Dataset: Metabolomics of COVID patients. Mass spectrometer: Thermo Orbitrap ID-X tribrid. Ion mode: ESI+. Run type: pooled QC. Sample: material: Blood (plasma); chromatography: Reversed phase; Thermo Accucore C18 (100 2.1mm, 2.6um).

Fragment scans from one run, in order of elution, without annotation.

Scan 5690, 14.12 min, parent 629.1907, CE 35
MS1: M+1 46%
110.0005 1%
176.8160 1%
223.1624 1%
323.0002 1%
337.2073 1%
357.3261 1%
463.5445 1%
464.7028 1%
569.0939 1%
629.1913 100%

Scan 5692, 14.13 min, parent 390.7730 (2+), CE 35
86.0964 14%
149.0230 45%
163.0150 11%
167.0335 6%
173.5353 6%
303.2164 81%
304.2191 19%
321.2270 87%
322.2295 15%
335.2423 8%
358.9966 8%
419.2559 8%
478.3288 100%
479.3315 19%

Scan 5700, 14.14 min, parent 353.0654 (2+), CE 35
109.0652 4%
109.1016 3%
123.0814 7%
149.0454 4%
173.5380 5%
181.0846 4%
212.9218 3%
265.1419 4%
288.0523 3%
316.0578 7%
316.5580 4%
353.0677 100%
444.6108 3%
485.0500 4%

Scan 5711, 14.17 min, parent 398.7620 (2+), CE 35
86.0965 13%
124.9997 6%
163.0154 8%
184.0732 4%
313.2048 6%
319.1944 100%
320.1977 14%
337.2049 36%
338.2083 4%
351.2207 3%
419.2556 6%
478.3291 73%
479.3326 13%
502.3286 4%

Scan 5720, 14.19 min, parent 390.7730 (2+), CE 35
86.0965 18%
125.0000 10%
149.0230 99%
173.5333 10%
263.0474 13%
289.0261 11%
303.2168 75%
304.2197 17%
315.0063 21%
321.2271 99%
322.2299 26%
358.9955 17%
478.3287 100%
479.3315 30%

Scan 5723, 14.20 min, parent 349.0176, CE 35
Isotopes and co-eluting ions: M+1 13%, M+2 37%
78.9114 32%
131.1040 28%
161.9689 44%
187.0012 32%
201.9344 32%
215.0328 34%
228.0148 35%
248.2672 31%
261.0377 61%
273.2945 29%
302.1761 33%
305.0265 100%
333.0672 28%
349.0169 84%

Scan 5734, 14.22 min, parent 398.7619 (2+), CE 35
86.0964 17%
124.9996 7%
163.0154 9%
313.2049 6%
319.1943 35%
320.1978 6%
331.2153 4%
337.2048 100%
338.2083 14%
351.2203 30%
419.2555 8%
478.3291 93%
479.3324 19%
502.3292 5%

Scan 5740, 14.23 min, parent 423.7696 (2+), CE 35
124.9999 7%
163.0154 10%
173.5394 6%
302.0215 19%
313.2049 5%
322.2298 6%
341.1789 8%
343.1937 29%
369.2097 100%
370.2130 21%
419.2560 10%
478.3288 70%
479.3318 20%
504.3445 16%

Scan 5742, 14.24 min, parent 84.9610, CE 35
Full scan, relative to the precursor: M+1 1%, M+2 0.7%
56.9649 100%
70.9805 25%
84.9598 38%

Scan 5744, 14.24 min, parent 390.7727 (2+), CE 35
86.0964 17%
149.0230 25%
163.0151 10%
300.9591 7%
303.2166 68%
304.2192 14%
312.9588 6%
321.2271 97%
321.9654 7%
322.2290 13%
335.2430 9%
419.2555 7%
478.3287 100%
479.3320 23%

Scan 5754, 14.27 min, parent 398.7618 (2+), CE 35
86.0966 17%
124.9998 7%
163.0155 10%
313.2050 5%
319.1944 41%
320.1978 6%
337.2048 100%
338.2083 15%
351.2204 33%
352.2237 5%
419.2555 8%
478.3288 94%
479.3321 21%
502.3288 5%

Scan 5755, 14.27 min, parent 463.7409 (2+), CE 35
292.9049 21%
310.9151 30%
351.9777 18%
369.9886 12%
425.1520 67%
440.7379 20%
441.2389 11%
443.1625 40%
449.1524 19%
463.7405 100%
478.3288 15%
502.3289 63%
503.3322 13%
575.5024 16%

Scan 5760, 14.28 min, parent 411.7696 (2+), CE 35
124.9997 12%
163.0155 13%
319.1944 100%
320.1978 15%
320.2583 15%
321.2100 18%
337.2049 38%
345.2098 70%
346.2132 12%
478.3291 49%
479.3324 16%
502.3294 12%
504.3449 74%
505.3485 18%

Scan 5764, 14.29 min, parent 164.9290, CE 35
56.9423 5%
68.9822 53%
72.9372 4%
73.0135 4%
86.9928 100%
90.9478 4%
91.0241 6%
101.0084 49%
104.9078 10%
104.9634 6%
105.0033 60%
119.0189 72%
132.9027 11%
133.0346 5%

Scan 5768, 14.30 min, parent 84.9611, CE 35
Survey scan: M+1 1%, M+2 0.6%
56.9649 100%
70.9806 5%
84.9599 36%

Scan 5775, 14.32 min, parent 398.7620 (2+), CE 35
86.0966 12%
124.9998 5%
163.0156 7%
295.1948 4%
313.2052 5%
319.1944 100%
320.1978 14%
337.2050 25%
338.2084 4%
419.2556 6%
478.3290 65%
479.3322 14%
502.3289 3%

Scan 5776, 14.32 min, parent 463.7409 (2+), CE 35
292.9044 22%
310.9148 31%
351.9776 21%
369.9879 14%
425.1517 74%
426.1553 11%
440.7374 19%
443.1622 46%
449.1514 20%
463.7402 100%
478.3284 15%
502.3285 59%
503.3318 15%
575.5022 19%

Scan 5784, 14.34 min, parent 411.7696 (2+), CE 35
124.9997 9%
163.0155 12%
319.1944 100%
320.1978 14%
321.2099 18%
337.2050 33%
339.2206 11%
345.2099 69%
346.2134 12%
478.3293 46%
479.3327 14%
502.3293 12%
504.3449 71%
505.3484 17%

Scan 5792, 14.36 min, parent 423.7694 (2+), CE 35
124.9998 8%
163.0154 8%
302.0211 11%
313.2054 5%
341.1784 15%
343.1938 28%
369.2094 100%
370.2127 18%
419.2549 6%
478.3286 70%
479.3312 17%
504.3442 16%
505.3467 5%
506.3593 9%

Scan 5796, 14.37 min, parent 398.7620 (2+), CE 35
86.0966 11%
124.9999 5%
163.0156 7%
295.1949 4%
313.2054 5%
319.1946 100%
320.1979 15%
337.2052 26%
338.2086 4%
419.2559 6%
478.3293 65%
479.3326 14%
502.3292 4%

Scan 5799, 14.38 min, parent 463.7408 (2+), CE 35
292.9046 24%
309.6232 13%
310.9151 30%
351.9778 21%
369.9885 13%
425.1521 72%
440.7379 19%
443.1625 42%
449.1522 20%
463.7407 100%
478.3289 15%
502.3290 63%
503.3323 14%
575.5030 18%

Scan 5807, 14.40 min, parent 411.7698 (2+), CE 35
124.9998 10%
163.0155 12%
319.1943 100%
320.1977 14%
321.2099 17%
337.2048 32%
339.2203 11%
345.2097 81%
346.2131 15%
478.3289 51%
479.3321 14%
502.3290 12%
504.3446 72%
505.3477 16%

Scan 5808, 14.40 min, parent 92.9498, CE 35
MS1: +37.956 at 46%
61.0285 100%
64.9548 27%
76.0670 8%
92.9498 17%

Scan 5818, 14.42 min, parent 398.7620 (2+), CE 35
86.0966 16%
124.9999 7%
163.0156 10%
313.2051 5%
319.1945 40%
320.1978 5%
337.2049 100%
338.2084 15%
351.2205 35%
352.2238 5%
419.2556 8%
478.3289 95%
479.3323 19%
502.3287 4%

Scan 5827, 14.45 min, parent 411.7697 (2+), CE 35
124.9996 10%
163.0154 13%
319.1942 100%
320.1975 13%
321.2097 17%
337.2046 33%
339.2199 9%
345.2095 82%
346.2129 13%
478.3287 50%
479.3319 14%
502.3288 11%
504.3444 69%
505.3476 16%

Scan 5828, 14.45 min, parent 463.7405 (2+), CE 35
292.9049 29%
309.6233 12%
310.9153 32%
351.9780 20%
369.9883 16%
425.1522 74%
440.7383 22%
443.1628 47%
449.1522 19%
463.7408 100%
478.3294 16%
502.3293 71%
503.3329 14%
575.5039 20%

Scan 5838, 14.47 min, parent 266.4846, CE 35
56.9649 23%
70.9805 12%
84.9598 85%
87.0806 19%
140.8951 37%
158.9058 37%
176.9164 100%
190.9320 34%
194.9269 76%
206.9272 44%
208.9429 30%
220.9426 17%
224.9377 79%
238.9534 41%

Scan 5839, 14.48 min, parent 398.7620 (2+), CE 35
86.0966 12%
124.9998 5%
163.0155 7%
295.1947 4%
313.2050 6%
319.1943 100%
320.1976 15%
337.2048 30%
338.2082 5%
419.2554 6%
478.3288 73%
479.3319 15%
502.3288 4%

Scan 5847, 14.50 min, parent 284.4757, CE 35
56.9648 11%
84.9597 100%
86.0965 5%
95.0857 4%
102.9704 9%
123.0416 5%
123.0806 4%
188.9181 8%
206.9288 10%
207.0328 7%
220.9347 14%
225.0434 9%
238.9454 16%
268.1487 4%

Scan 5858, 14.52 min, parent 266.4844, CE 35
56.9649 24%
84.9597 59%
87.0804 10%
140.8950 36%
158.9055 34%
176.9161 100%
190.9317 36%
194.9266 81%
206.9267 50%
208.9423 28%
212.9369 13%
220.9423 21%
224.9372 83%
238.9529 31%
